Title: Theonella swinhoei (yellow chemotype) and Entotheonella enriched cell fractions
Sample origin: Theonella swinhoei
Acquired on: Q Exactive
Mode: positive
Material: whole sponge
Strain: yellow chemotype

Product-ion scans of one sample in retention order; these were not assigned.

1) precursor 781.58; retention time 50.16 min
171.1379 15
175.1328 35
227.2003 36
233.1744 16
255.2315 31
311.2938 23
393.2968 100
413.2657 51
522.5239 43
523.5273 15

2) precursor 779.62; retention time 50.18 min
167.0338 82
171.1378 43
175.1328 70
227.2002 100
233.1746 35
252.2680 44
255.2314 72
270.2780 22
311.2940 59
413.2655 27

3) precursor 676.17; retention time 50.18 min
173.1323 29
175.1327 28
227.2003 92
228.2036 19
233.1745 14
255.2315 100
256.2352 20
278.2838 60
283.2624 14
290.2839 32

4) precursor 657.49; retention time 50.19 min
149.0231 14
157.1222 43
173.1324 76
174.1356 11
175.1328 100
176.1362 10
227.2005 35
233.1743 44
290.2838 10
357.2422 24

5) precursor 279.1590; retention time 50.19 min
57.0707 15
71.0863 3
81.0008 3
109.0319 3
118.9428 18
136.9532 13
149.0233 100
150.0266 10
160.9894 17
179.0000 37

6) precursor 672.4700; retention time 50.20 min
149.0234 67
157.1223 23
173.1324 100
175.1328 75
227.2004 83
233.1743 29
278.2832 25
290.2830 20
357.2426 30
590.5118 33

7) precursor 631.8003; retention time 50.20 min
149.0233 44
157.1222 39
175.1328 94
176.1366 12
227.1997 12
233.1745 42
264.2682 100
265.2717 20
278.2838 79
279.2873 22

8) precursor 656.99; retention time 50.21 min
149.0233 12
157.1223 36
173.1324 84
174.1355 10
175.1329 100
227.2003 39
233.1745 47
290.2840 14
291.2162 11
357.2424 23

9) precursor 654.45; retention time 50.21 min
149.0233 39
157.1222 41
159.1378 12
171.1380 11
175.1329 100
223.0633 24
227.2002 64
233.1743 45
299.0609 11
355.0680 18

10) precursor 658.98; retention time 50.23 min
227.2005 15
233.1745 42
264.2681 18
276.2686 23
278.2839 100
290.2839 91
291.2870 9
357.2418 15
367.2684 8
621.4163 8

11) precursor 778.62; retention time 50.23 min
167.0339 100
175.1330 42
227.2004 71
252.2683 53
255.2315 48
270.2786 34
285.0092 33
299.0611 38
311.2941 52
355.0695 38

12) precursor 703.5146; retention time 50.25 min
149.0234 26
157.1222 18
175.1329 47
184.0734 100
199.1693 30
227.2004 12
233.1748 18
299.0616 11
309.2783 31
312.3256 28

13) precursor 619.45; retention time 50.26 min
133.0859 8
149.0232 19
157.1221 49
159.1377 8
175.1329 100
227.2004 29
233.1740 47
367.2674 8
522.5225 39
523.5318 8

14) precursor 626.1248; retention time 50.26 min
149.0233 92
157.1222 44
175.1328 100
195.0837 33
227.2004 87
233.1747 37
278.2836 41
358.1951 45
430.2171 79
499.2384 45

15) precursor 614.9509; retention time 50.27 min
175.1329 100
176.1362 13
227.2003 43
233.1745 47
264.2681 48
291.2147 13
299.0606 10
413.2657 10
572.5416 16
613.4354 12

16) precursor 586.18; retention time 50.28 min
133.0861 7
149.0233 19
157.1223 24
159.1379 6
175.1328 61
176.1366 7
227.2003 100
228.2038 20
233.1745 22
362.1418 6

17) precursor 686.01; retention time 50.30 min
149.0233 100
157.1221 34
175.1329 81
233.1745 36
285.0089 19
299.0618 22
359.0285 23
590.5120 39
604.5264 27
605.5296 18

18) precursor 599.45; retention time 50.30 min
133.0860 10
149.0232 29
157.1223 52
175.1328 100
176.1362 11
233.1743 40
255.2318 13
447.2911 13
505.3342 10
563.3761 10

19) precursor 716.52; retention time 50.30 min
149.0233 44
157.1222 17
175.1329 46
184.0733 100
199.1691 58
227.2003 38
228.2038 6
233.1744 20
309.2785 67
533.1915 6

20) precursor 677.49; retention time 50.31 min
227.2003 97
228.2038 18
233.1749 9
255.2316 100
256.2350 22
278.2838 62
279.2878 9
283.2622 9
290.2839 35
675.4224 37

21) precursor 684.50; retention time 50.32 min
149.0233 88
157.1223 46
175.1329 100
233.1747 42
278.2833 32
359.0268 44
416.1467 40
457.2646 56
604.5239 35
682.4032 44

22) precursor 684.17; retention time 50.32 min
149.0233 73
157.1223 46
175.1329 100
233.1746 40
416.1465 34
457.2650 45
488.3276 33
602.5109 38
604.5251 31
682.4056 48

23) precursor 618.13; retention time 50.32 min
133.0860 8
149.0234 13
157.1223 44
159.1378 10
175.1328 100
176.1359 12
227.2000 15
233.1743 38
309.2265 8
447.2936 9

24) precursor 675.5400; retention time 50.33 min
173.1324 22
175.1328 16
227.2004 96
228.2036 15
233.1747 7
255.2316 100
256.2351 19
278.2838 24
283.2624 7
290.2838 29

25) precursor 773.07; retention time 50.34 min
167.0340 22
175.1329 100
184.0733 23
227.2003 60
233.1747 49
291.2159 13
307.2626 31
383.2041 19
413.2657 41
414.2692 12

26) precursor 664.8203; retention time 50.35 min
157.1222 6
175.1329 13
233.1743 6
264.2683 54
265.2717 12
278.2840 100
279.2874 26
359.0281 9
416.1469 9
457.2646 6

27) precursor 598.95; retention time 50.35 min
133.0861 10
149.0232 38
157.1222 48
159.1381 10
175.1328 100
176.1361 11
227.2001 14
233.1744 36
255.2314 13
527.3641 11

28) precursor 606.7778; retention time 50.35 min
133.0861 20
149.0233 25
157.1223 42
175.1329 100
195.0838 33
233.1746 39
255.2316 72
358.1950 42
430.2171 32
495.2650 15

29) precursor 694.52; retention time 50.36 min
149.0232 5
175.1329 8
184.0733 15
199.1692 6
227.2003 96
228.2038 19
233.1746 4
255.2315 100
256.2350 25
283.2625 6

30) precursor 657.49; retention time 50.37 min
157.1224 33
173.1325 100
174.1357 15
175.1329 73
176.1364 9
185.1325 12
227.2004 30
233.1748 34
290.2841 15
357.2422 27
